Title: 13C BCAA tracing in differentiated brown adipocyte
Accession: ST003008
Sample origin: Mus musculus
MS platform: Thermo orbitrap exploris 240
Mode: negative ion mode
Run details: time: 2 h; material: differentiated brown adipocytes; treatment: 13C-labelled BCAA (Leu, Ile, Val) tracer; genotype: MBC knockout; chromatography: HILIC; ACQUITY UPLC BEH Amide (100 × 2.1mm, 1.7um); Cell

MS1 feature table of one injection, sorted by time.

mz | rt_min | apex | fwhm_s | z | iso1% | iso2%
238.0934 | 2.96 | 9.0e4 | 11 | - | - | -
193.0256 | 2.96 | 7.0e4 | 32 | - | - | -
196.0909 | 2.97 | 2.8e5 | 10 | - | - | -
241.0930 | 2.97 | 1.6e5 | 11 | - | - | -
143.0714 | 2.97 | 9.7e4 | 13 | - | - | -
156.9909 | 2.98 | 3.6e5 | 24 | - | - | -
91.0400 | 2.98 | 2.1e5 | 11 | - | - | -
158.0611 | 2.98 | 1.3e5 | 42 | - | - | -
72.0091 | 2.98 | 1.2e5 | 31 | - | - | -
282.0094 | 2.98 | 9.4e4 | 7 | - | - | -
129.0194 | 3.00 | 2.8e5 | 32 | - | - | -
254.9612 | 3.00 | 1.6e5 | 20 | - | - | -
173.0819 | 3.00 | 1.5e5 | 13 | - | - | -
161.0455 | 3.00 | 1.2e5 | 30 | - | - | -
255.1155 | 3.00 | 8.9e4 | 11 | - | - | -
272.1868 | 3.00 | 6.8e4 | 7 | - | - | -
76.0396 | 3.01 | 3.2e5 | 8 | - | - | -
259.0437 | 3.01 | 9.0e4 | 21 | - | - | -
257.0783 | 3.03 | 9.6e4 | 7 | - | - | -
305.0233 | 3.03 | 8.8e4 | 20 | - | - | -
320.0738 | 3.03 | 7.8e4 | 7 | - | - | -
223.0201 | 3.04 | 3.2e5 | 20 | - | - | -
202.0739 | 3.04 | 2.5e5 | 15 | - | - | -
199.0380 | 3.04 | 2.3e5 | 11 | - | - | -
243.0962 | 3.04 | 2.2e5 | 14 | - | - | -
235.9738 | 3.04 | 1.3e5 | 28 | - | - | -
365.1174 | 3.04 | 1.2e5 | 15 | - | - | -
101.9809 | 3.04 | 9.6e4 | 28 | - | - | -
287.0862 | 3.05 | 5.0e5 | 15 | 1 | 16 | -
99.0088 | 3.05 | 4.8e5 | 25 | - | - | -
135.0759 | 3.05 | 3.7e5 | 24 | - | - | -
117.0558 | 3.05 | 3.1e5 | 7 | - | - | -
143.9915 | 3.05 | 2.4e5 | 20 | - | - | -
232.9248 | 3.05 | 2.2e5 | 21 | - | - | -
106.0411 | 3.05 | 2.2e5 | 36 | - | - | -
332.1467 | 3.05 | 1.5e5 | 12 | - | - | -
135.0452 | 3.05 | 1.3e5 | 19 | - | - | -
178.0439 | 3.05 | 8.2e4 | 26 | - | - | -
173.9575 | 3.05 | 7.7e4 | 21 | - | - | -
237.0437 | 3.05 | 7.6e4 | 11 | - | - | -
201.0349 | 3.05 | 7.5e4 | 11 | - | - | -
336.9644 | 3.05 | 7.1e4 | 15 | - | - | -
172.9579 | 3.07 | 7.1e5 | 21 | - | - | -
166.0146 | 3.07 | 1.5e5 | 23 | - | - | -
314.9280 | 3.07 | 1.3e5 | 19 | - | - | -
122.0725 | 3.07 | 1.1e5 | 11 | - | - | -
503.2072 | 3.07 | 8.5e4 | 6 | - | - | -
104.0620 | 3.07 | 6.9e4 | 11 | - | - | -
234.9760 | 3.07 | 6.7e4 | 24 | - | - | -
179.0381 | 3.08 | 3.8e5 | 23 | - | - | -
389.1150 | 3.08 | 2.0e5 | 10 | 1 | 20 | -
229.1347 | 3.08 | 8.7e4 | 10 | - | - | -
371.1109 | 3.08 | 6.7e4 | 11 | - | - | -
281.0892 | 3.08 | 6.6e4 | 7 | - | - | -
204.0666 | 3.09 | 3.0e5 | 7 | 1 | 10 | -
392.0895 | 3.09 | 1.2e5 | 10 | - | - | -
403.0999 | 3.09 | 1.1e5 | 11 | - | - | -
154.9474 | 3.09 | 1.1e5 | 21 | - | - | -
485.1602 | 3.09 | 1.0e5 | 9 | 1 | 28 | -
113.9914 | 3.09 | 8.8e4 | 18 | - | - | -
190.0180 | 3.11 | 2.7e5 | 7 | - | - | -
267.1086 | 3.11 | 9.7e4 | 13 | - | - | -
300.0397 | 3.12 | 1.2e5 | 13 | - | - | -
271.0761 | 3.12 | 6.2e4 | 7 | - | - | -
209.9690 | 3.13 | 3.6e5 | 10 | - | - | -
99.0064 | 3.13 | 1.2e5 | 21 | - | - | -
232.9791 | 3.13 | 1.1e5 | 20 | - | - | -
310.9022 | 3.13 | 8.2e4 | 21 | - | - | -
201.0257 | 3.15 | 4.3e5 | 24 | 1 | 14 | 15
119.0170 | 3.15 | 2.3e5 | 30 | - | - | -
206.9944 | 3.15 | 9.3e4 | 8 | - | - | -
196.9943 | 3.16 | 1.2e5 | 21 | - | - | -
109.0408 | 3.16 | 1.0e5 | 26 | - | - | -
299.0064 | 3.16 | 1.0e5 | 21 | - | - | -
129.0558 | 3.18 | 2.5e5 | 13 | - | - | -
219.9776 | 3.18 | 7.3e4 | 19 | - | - | -
121.0507 | 3.19 | 2.0e5 | 6 | - | - | -
341.1449 | 3.19 | 2.0e5 | 10 | 1 | 14 | -
225.9267 | 3.19 | 1.8e5 | 32 | - | - | -
159.1027 | 3.19 | 1.0e5 | 12 | - | - | -
236.9924 | 3.19 | 9.5e4 | 19 | - | - | -
223.0588 | 3.19 | 9.1e4 | 4 | - | - | -
97.0659 | 3.20 | 3.4e5 | 7 | - | - | -
181.0718 | 3.20 | 1.7e5 | 6 | - | - | -
204.9245 | 3.20 | 1.2e5 | 32 | - | - | -
167.8364 | 3.22 | 1.9e5 | 5 | - | - | -
198.9078 | 3.22 | 1.1e5 | 7 | - | - | -
179.9026 | 3.22 | 1.1e5 | 4 | - | - | -
116.9725 | 3.23 | 4.2e5 | 21 | - | - | -
304.1127 | 3.23 | 4.2e5 | 7 | 1 | 16 | -
498.2897 | 3.23 | 2.4e5 | 6 | 1 | 30 | -
344.1194 | 3.23 | 1.5e5 | 12 | - | - | -
177.9056 | 3.23 | 1.4e5 | 4 | - | - | -
118.9696 | 3.23 | 1.2e5 | 20 | - | - | -
157.0273 | 3.23 | 1.1e5 | 6 | - | - | -
135.9210 | 3.23 | 1.1e5 | 6 | - | - | -
365.0705 | 3.23 | 8.1e4 | 17 | - | - | -
331.1169 | 3.23 | 7.6e4 | 3 | - | - | -
128.0102 | 3.23 | 7.5e4 | 5 | - | - | -
156.0182 | 3.23 | 6.3e4 | 4 | - | - | -
